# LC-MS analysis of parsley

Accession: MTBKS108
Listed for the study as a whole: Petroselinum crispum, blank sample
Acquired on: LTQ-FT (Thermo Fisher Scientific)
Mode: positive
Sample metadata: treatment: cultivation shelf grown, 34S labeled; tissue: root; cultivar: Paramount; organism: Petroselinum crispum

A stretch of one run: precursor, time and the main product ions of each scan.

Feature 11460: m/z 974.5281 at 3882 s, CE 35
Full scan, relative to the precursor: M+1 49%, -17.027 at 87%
489.5474 45
492.1728 40
519.1714 34
591.5190 27
607.0927 49
647.1437 59
681.4041 56
686.8114 39
747.2480 19
760.5820 100
799.7153 40
827.5720 24
853.1389 46
921.4899 67
939.9339 87
956.6577 52
957.4178 41

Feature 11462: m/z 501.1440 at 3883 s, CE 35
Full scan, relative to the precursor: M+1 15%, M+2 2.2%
144.9708 2
158.9900 3
163.0016 36
285.0058 8
302.9637 23
319.3492 5
320.2305 9
320.8889 55
324.2965 2
325.0325 23
338.1691 4
338.9110 48
427.2962 2
446.9436 4
465.0940 4
482.2565 12
482.9362 100

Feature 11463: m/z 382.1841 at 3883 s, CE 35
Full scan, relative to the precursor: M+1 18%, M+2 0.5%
123.9157 28
129.0174 13
141.1371 3
171.1303 4
178.1129 3
181.1697 4
207.8796 3
228.0838 4
241.2168 100
258.1701 3
259.2020 4
266.2870 5
275.1907 25
276.1168 9
277.1819 80
314.1721 3
318.3345 8
323.3631 3
336.3221 25
346.1180 5
363.4287 32
364.3584 91

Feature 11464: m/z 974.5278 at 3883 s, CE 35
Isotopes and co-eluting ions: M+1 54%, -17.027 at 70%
400.3266 35
495.9551 48
539.5240 8
622.5563 18
640.1951 20
654.7566 100
682.3136 26
713.2925 10
714.1274 17
739.2935 28
743.5286 19
798.5767 35
818.1054 19
851.6900 56
871.6575 39
885.4875 24
901.6075 18
911.8079 42
942.9004 56
956.2249 45
957.3747 36
959.2162 25

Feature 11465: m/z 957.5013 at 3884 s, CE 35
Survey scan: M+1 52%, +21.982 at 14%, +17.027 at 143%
449.2114 44
491.4009 67
542.1179 81
605.7214 59
630.5428 76
645.3670 43
731.5051 43
762.1469 62
769.6400 43
787.5034 24
810.7741 91
824.8419 26
825.8705 59
827.0659 60
828.7823 100
833.5494 20
841.5175 70
869.2002 95
900.5613 33
912.6153 90
933.4260 33
938.6249 70

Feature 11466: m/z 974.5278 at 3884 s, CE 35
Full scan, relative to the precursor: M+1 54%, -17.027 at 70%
326.2707 23
439.0873 76
493.1714 22
498.1376 19
501.2472 100
552.3729 35
648.6270 33
730.6797 35
794.2513 19
820.6269 35
824.2552 67
827.7554 67
835.5607 52
836.1879 41
845.9500 67
875.8293 24
916.0716 48
921.8851 33
939.5862 22
950.8461 48
956.2508 44
957.5815 65

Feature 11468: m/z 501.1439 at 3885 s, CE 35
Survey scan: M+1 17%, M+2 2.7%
145.0384 5
158.8543 3
162.9773 42
270.8605 2
285.0171 6
303.1154 25
319.6535 6
320.2889 3
320.9509 69
324.8815 41
338.9963 63
427.7919 2
446.9723 4
465.2520 3
482.8818 100

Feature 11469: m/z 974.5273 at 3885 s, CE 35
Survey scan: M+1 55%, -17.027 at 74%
493.8217 28
507.3558 20
514.7337 27
629.5828 26
638.8670 22
644.5755 22
688.3564 14
727.6053 16
752.7962 36
763.6284 26
764.5756 43
809.5236 40
827.5542 43
850.6203 82
858.5719 49
860.6601 15
889.5375 47
908.0368 59
913.3573 49
930.4324 19
938.5599 100
956.6206 61

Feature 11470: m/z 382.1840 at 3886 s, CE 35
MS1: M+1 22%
124.0324 15
129.0406 8
143.1202 3
167.1515 5
181.1417 3
185.2176 3
241.1958 96
259.1808 4
266.1844 6
275.2016 20
276.1802 5
277.2771 73
284.2956 7
293.3624 3
309.2392 4
319.1788 3
321.2227 4
336.2492 26
363.3227 50
364.2933 100
365.1588 4
372.3812 5

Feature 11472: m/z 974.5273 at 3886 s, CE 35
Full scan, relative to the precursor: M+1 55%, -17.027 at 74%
339.2629 36
439.4810 53
500.6907 29
501.3125 38
567.4780 41
614.5018 25
615.4724 22
681.0516 27
758.2359 39
766.3520 28
769.5959 36
770.5103 23
798.5884 27
815.7564 64
816.4754 22
845.3800 32
846.6713 100
868.4001 54
910.9793 44
938.7341 41
956.6579 45
957.5740 40

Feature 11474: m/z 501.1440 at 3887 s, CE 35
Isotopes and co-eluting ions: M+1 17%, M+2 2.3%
144.9866 2
162.8859 36
285.0240 4
303.0855 20
320.3323 12
321.0181 62
324.8865 32
339.1793 46
427.9420 2
446.8841 5
464.9339 6
471.3327 3
482.2651 14
482.9256 100

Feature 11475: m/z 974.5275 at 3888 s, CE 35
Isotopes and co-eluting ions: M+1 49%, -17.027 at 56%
543.4630 16
554.6462 28
566.4338 37
646.7708 24
668.1109 19
679.7153 15
807.5905 19
810.6502 17
826.7843 35
831.2672 31
842.5626 14
844.6310 32
873.3836 55
884.1390 52
898.7924 46
928.8922 100
931.3912 37
939.7134 97
951.9041 52
954.8494 17
956.0916 75
958.8959 51

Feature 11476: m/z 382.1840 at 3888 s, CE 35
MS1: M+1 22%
124.0418 20
128.9893 10
143.1232 6
167.0794 5
177.9659 7
206.8084 6
241.2209 100
259.2411 8
265.2794 5
269.0798 4
275.2390 29
277.3185 68
294.9717 11
310.2159 6
318.3372 5
322.1582 5
322.9771 6
336.3648 27
346.3708 11
354.2216 4
363.2740 62
364.3603 92

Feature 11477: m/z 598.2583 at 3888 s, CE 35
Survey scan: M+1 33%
365.1661 7
437.3361 8
469.4302 2
522.4217 3
523.3207 5
554.4147 10
566.1998 100
580.3406 4

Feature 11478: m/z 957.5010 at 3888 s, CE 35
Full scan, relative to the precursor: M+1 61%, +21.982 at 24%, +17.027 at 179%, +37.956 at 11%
367.2853 27
446.8648 45
535.6415 34
563.5213 17
588.2363 30
608.4822 27
681.1750 36
696.3777 16
697.4188 18
751.2321 30
765.3981 47
781.9587 52
795.7133 28
803.7304 33
824.8578 33
826.7805 26
864.3622 13
883.6213 20
893.1151 55
894.9921 93
913.7624 20
939.5364 100

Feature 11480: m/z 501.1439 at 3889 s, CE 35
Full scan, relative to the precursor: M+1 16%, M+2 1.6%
162.9556 31
285.1544 2
303.0299 17
321.0695 35
325.0154 16
336.2492 3
339.1396 33
376.8784 2
437.7110 3
439.7274 2
446.7530 4
455.3884 4
457.4016 2
464.3600 2
465.1464 3
473.3295 2
482.8584 100
483.7708 3
492.1092 3

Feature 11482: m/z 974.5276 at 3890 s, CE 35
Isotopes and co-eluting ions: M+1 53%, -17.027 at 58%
379.4525 45
636.3547 20
647.4075 16
664.4999 20
695.5589 27
732.7687 33
742.3151 22
784.3515 23
809.5777 17
821.3724 27
844.8719 29
845.6883 53
886.5389 16
904.8619 32
909.3137 60
912.5024 30
913.4846 20
941.5391 82
945.9849 14
955.6522 14
956.8792 100
959.6677 15

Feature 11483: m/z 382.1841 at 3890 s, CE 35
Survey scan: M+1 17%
123.9963 14
143.1387 7
195.1918 10
241.2575 80
252.0447 6
259.1462 9
266.2214 7
275.2650 16
276.3258 5
277.2014 48
284.2313 10
291.3082 5
292.9924 14
321.1812 6
335.1320 5
336.2688 42
345.2722 8
346.2970 11
354.2982 8
363.3791 82
364.3388 100
373.4302 7

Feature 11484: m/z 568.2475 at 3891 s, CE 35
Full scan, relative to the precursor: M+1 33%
181.0524 7
235.0633 5
259.1781 19
274.1935 6
275.2128 6
277.3060 6
293.1820 4
318.1908 8
336.2202 7
343.3150 5
388.3505 6
403.2408 16
406.3210 11
421.3085 100
438.3735 25
439.2839 44
475.2946 11
492.2092 5
493.2982 19
549.4376 14
550.3251 77
558.5154 6

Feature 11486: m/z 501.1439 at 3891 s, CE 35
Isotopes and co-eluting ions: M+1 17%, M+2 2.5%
158.8607 4
162.8555 25
285.2518 5
302.0987 4
303.1017 18
319.3941 5
320.2980 6
320.9055 52
324.8631 17
339.1165 35
369.4281 3
379.3521 3
427.4912 5
429.2397 5
441.4145 3
447.2091 3
464.1762 4
465.2349 5
470.1140 4
478.9326 5
482.9799 100
484.9350 3

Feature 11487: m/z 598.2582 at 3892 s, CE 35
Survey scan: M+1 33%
365.3024 5
437.2432 8
469.1893 3
523.4189 4
553.8298 2
554.5461 6
566.2291 100
580.2990 3

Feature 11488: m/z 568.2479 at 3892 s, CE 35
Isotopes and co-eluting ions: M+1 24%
181.0812 5
259.2882 20
274.1201 4
275.2375 6
277.2455 4
293.2134 4
318.1886 8
336.2608 5
388.4128 5
403.3469 16
406.2932 10
421.2396 100
422.2567 5
437.1967 5
438.4125 22
439.2899 37
475.2996 7
492.4239 3
493.3704 19
532.4402 4
549.4965 13
550.3113 54

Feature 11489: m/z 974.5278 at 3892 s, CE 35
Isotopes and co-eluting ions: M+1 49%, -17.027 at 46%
340.3149 20
421.0671 6
515.1013 30
542.4135 18
559.7348 14
606.5127 18
701.7958 30
716.4711 9
773.7189 28
780.6144 7
788.2280 12
794.5421 7
844.5132 6
845.7993 100
915.7016 9
928.0678 16
930.7149 9
944.6621 12
955.2495 60
956.3670 39
958.1345 51

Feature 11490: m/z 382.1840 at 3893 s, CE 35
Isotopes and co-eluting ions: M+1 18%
124.0580 15
128.8706 8
132.1159 5
194.1341 7
241.2380 64
266.3087 5
275.1951 11
277.1750 64
284.1125 7
291.1883 9
310.1104 9
314.2402 9
320.1354 6
322.2926 5
323.1895 9
336.2943 36
337.2641 13
339.6958 5
341.3065 6
354.1924 6
363.3053 74
364.2966 100

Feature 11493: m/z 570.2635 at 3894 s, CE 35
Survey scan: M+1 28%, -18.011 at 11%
338.3243 2
423.2610 100
440.4658 4
441.3430 7
495.4166 6
551.2969 3
552.2845 3

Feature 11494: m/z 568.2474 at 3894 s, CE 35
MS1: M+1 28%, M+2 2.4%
181.0053 4
259.2149 20
274.0524 4
275.2435 6
277.1971 6
293.1585 5
318.1321 7
336.2443 6
388.3075 5
403.3151 11
406.3697 7
420.4364 7
421.3149 100
422.2419 5
437.2680 4
438.2620 14
439.3160 37
475.3262 8
493.3290 21
549.4713 9
550.3407 55
551.3177 5

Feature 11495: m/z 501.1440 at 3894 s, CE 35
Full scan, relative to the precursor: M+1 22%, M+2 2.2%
162.9909 41
234.2025 8
285.0306 14
302.9448 27
320.3353 11
321.0087 68
325.0854 14
338.8638 62
347.2494 6
353.1696 7
385.2152 6
423.0271 6
428.0771 10
437.2576 16
465.1197 15
469.4318 10
471.4743 11
478.1193 8
482.1102 15
483.0706 100
483.8185 10
491.5755 11

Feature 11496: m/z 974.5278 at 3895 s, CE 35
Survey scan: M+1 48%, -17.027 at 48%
382.2761 18
419.4277 23
470.9888 55
509.4420 22
538.1418 31
726.6000 32
804.1046 37
811.4313 21
821.4444 50
827.3160 46
843.2659 21
845.8384 31
849.5753 34
873.5761 42
881.3826 38
894.2592 25
915.3864 78
929.4484 42
932.1494 30
950.5920 76
955.5433 77
956.5529 100

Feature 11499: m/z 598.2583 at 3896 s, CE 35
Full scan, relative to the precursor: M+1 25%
437.2728 7
523.4497 3
554.4020 2
566.3141 100
580.3735 3

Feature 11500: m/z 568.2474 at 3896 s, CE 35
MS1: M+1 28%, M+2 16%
180.9883 3
259.1806 13
274.0497 3
275.2163 3
277.2968 4
293.1801 3
318.2430 4
336.1459 5
388.3879 4
403.2900 8
406.3525 8
421.2861 100
437.1478 3
438.3248 13
439.2598 28
475.3959 6
492.5163 3
493.3045 18
494.6585 2
549.6121 11
550.3568 38
558.4265 3

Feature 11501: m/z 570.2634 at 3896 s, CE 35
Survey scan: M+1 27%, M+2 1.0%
338.2882 3
423.3298 100
424.2981 25
441.1583 12
495.3929 7
496.4261 2

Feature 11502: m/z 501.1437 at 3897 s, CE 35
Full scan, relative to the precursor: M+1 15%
163.0872 19
219.2708 8
285.0516 22
302.8175 21
318.7769 8
320.9334 62
324.8380 22
337.6643 16
338.8508 25
348.2821 11
365.2844 10
368.4162 8
371.4034 12
426.6910 23
429.7161 13
436.2642 8
440.9895 10
442.2188 13
482.3448 31
483.1592 100
491.4140 22
492.5242 24

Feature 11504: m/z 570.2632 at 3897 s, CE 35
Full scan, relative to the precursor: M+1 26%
338.1873 2
423.2701 100
441.2515 8
495.4349 9

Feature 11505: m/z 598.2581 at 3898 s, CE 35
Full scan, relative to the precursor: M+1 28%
437.2985 6
554.4886 2
566.2372 100
580.3243 3

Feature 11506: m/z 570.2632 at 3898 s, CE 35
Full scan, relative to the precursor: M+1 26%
274.1624 2
338.1276 2
423.2891 100
424.3132 27
441.1266 11
495.3063 7
496.4434 2
552.3811 3

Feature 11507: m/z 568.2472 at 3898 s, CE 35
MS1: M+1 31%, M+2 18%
181.0735 3
259.1893 12
274.1545 3
275.1863 2
277.1290 3
293.1599 2
318.2096 5
336.2601 5
388.4074 2
403.2867 8
406.3334 4
421.2819 100
422.2299 2
437.2007 4
438.2502 15
439.3126 25
475.4689 5
492.2899 3
493.4305 13
550.1811 40
551.2065 3

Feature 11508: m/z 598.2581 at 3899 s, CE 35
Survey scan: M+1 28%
437.2985 6
469.2777 2
554.3104 3
566.2778 100
567.3680 31
580.4410 3
581.5458 2

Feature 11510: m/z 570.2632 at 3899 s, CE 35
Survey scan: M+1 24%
423.2574 100
441.2727 7
495.3127 7

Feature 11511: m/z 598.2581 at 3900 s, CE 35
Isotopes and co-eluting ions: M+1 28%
437.2285 5
566.2702 100

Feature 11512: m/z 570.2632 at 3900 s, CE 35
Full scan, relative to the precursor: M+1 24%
423.2921 100
424.3856 26
441.1947 12
442.1765 2
495.2957 7
496.4695 2

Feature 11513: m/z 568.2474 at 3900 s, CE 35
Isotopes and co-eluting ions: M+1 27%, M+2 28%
181.0652 3
258.3144 2
259.2935 9
274.2033 3
275.2886 3
277.2527 2
293.1591 3
318.2597 5
336.3158 4
403.3171 7
406.2840 5
421.3002 100
422.3292 3
437.4393 6
438.3818 18
439.2731 26
475.3218 6
492.2415 2
493.3196 13
532.4625 2
549.5307 8
550.3398 34

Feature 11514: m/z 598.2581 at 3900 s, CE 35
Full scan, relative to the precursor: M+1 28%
437.2847 5
438.3748 3
491.3315 2
554.4511 3
566.2739 100
567.3451 31
580.2256 3
581.3549 2

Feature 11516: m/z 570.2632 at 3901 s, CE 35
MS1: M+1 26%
423.2671 100
441.2491 7
494.8511 3
495.5121 5
552.3249 3

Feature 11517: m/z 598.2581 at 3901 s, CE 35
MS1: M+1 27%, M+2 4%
437.3263 4
566.2630 100

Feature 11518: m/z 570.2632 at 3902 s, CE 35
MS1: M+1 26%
274.0811 2
338.2440 2
423.3167 100
424.3325 25
441.1906 11
442.2582 2
495.3315 7

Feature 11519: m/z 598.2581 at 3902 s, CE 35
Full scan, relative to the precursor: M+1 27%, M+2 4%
437.2421 7
491.2302 2
566.2443 100
567.2575 33
580.4549 3
581.3572 2

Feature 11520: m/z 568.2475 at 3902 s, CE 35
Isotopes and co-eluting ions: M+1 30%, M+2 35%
181.0083 3
235.0898 2
258.2817 3
259.1903 8
274.1043 3
275.2520 3
277.0689 4
293.3225 2
318.3586 5
336.2913 3
403.2498 9
406.3475 5
421.2717 100
422.3765 3
437.2377 7
438.2878 21
439.2201 23
475.3077 5
492.4667 4
493.3203 13
549.4883 7
550.3367 35

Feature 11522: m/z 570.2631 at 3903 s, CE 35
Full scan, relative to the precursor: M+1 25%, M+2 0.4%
338.3051 2
423.2494 100
441.2852 8
495.3699 8

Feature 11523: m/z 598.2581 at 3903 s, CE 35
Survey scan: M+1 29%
437.3301 4
566.2729 100

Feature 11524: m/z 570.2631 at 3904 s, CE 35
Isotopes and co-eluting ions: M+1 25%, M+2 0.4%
338.1869 2
423.3215 100
424.3180 25
441.1827 10
442.2787 2
495.2928 6
496.4304 2

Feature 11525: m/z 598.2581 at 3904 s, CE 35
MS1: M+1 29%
437.3349 4
566.2634 100
567.2275 15

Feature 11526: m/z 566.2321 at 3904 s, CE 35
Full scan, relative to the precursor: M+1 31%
257.1664 10
271.1566 4
291.1953 9
334.2909 3
419.2659 19
437.2326 100
491.3813 14
548.2747 13

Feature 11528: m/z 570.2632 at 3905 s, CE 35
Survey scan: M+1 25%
423.3114 100
441.3300 6
495.3470 8

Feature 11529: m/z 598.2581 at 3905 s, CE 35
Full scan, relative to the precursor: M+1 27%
437.3956 5
566.2314 100

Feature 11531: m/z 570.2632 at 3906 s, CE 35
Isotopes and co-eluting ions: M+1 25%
274.1745 2
338.1873 2
423.3129 100
424.2906 22
441.1846 12
495.3283 8
496.4266 3
552.3868 2

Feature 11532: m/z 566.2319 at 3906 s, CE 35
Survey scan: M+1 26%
257.2757 9
271.0989 3
291.3258 7
334.1254 3
419.2384 18
437.1941 100
491.2799 13
548.2877 12

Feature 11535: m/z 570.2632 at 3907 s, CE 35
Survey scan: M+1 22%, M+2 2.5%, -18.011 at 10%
338.1378 2
423.3044 100
441.3130 9
495.4546 7
551.4239 3

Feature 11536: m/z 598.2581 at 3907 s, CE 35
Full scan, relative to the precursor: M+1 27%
437.2842 4
566.2421 100
567.2436 15

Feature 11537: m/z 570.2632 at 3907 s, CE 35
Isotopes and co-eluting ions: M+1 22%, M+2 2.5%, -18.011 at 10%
274.1014 2
338.1648 2
423.3232 100
424.3233 26
441.1397 11
442.2310 2
495.3035 9
496.3972 2
552.2698 2

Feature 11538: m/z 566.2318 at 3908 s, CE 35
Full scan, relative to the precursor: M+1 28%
257.1761 9
271.0740 3
291.1750 9
334.1868 4
419.2526 20
437.2273 100
491.2330 16
522.3204 4
547.6722 3
548.3349 11
